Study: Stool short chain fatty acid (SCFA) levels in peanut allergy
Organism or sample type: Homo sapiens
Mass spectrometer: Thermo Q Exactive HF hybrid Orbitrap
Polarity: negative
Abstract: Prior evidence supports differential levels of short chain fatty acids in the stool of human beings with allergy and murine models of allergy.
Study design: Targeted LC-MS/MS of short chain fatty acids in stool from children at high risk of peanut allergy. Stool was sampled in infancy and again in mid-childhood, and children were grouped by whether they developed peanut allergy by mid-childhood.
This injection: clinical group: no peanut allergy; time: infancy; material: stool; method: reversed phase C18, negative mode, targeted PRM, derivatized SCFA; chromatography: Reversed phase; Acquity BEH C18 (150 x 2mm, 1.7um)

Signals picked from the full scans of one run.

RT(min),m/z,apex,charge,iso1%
5.21,197.0429,5.8e3,-,-
5.21,291.0080,5.7e3,-,-
5.22,265.0947,1.7e4,-,-
5.22,309.1210,1.5e4,-,-
5.22,259.8828,5.7e3,-,-
5.22,228.9637,9.0e3,-,-
5.22,172.8315,6.3e3,-,-
5.22,358.8205,5.9e3,-,-
5.22,213.1041,5.2e3,-,-
5.23,204.9368,6.7e3,-,-
5.23,256.9555,5.7e3,-,-
5.23,359.8533,5.2e3,-,-
5.23,296.8908,5.1e3,-,-
5.24,341.9063,7.5e3,-,-
5.24,377.8446,6.5e3,-,-
5.24,174.8285,6.5e3,-,-
5.24,240.8710,6.1e3,-,-
5.24,191.9314,6.2e3,-,-
5.25,169.0501,6.7e3,-,-
5.25,217.0129,6.0e3,-,-
5.25,442.8950,5.7e3,-,-
5.25,283.9299,5.5e3,-,-
5.25,231.8635,5.4e3,-,-
5.26,235.8618,2.2e4,-,-
5.26,360.1057,1.2e4,-,-
5.26,207.8777,1.2e4,-,-
5.26,266.9243,5.8e3,-,-
5.26,181.9468,5.3e3,-,-
5.26,230.9139,5.3e3,-,-
5.26,296.0894,7.0e3,-,-
5.26,240.9031,6.1e3,-,-
5.26,174.9981,5.4e3,-,-
5.27,217.0540,1.7e4,-,-
5.27,207.9861,5.7e3,-,-
5.27,174.8285,5.5e3,-,-
5.27,222.8992,6.5e3,-,-
5.27,167.0205,5.1e3,-,-
5.27,217.8539,5.1e3,-,-
5.28,174.9144,8.8e3,-,-
5.28,217.8839,6.5e3,-,-
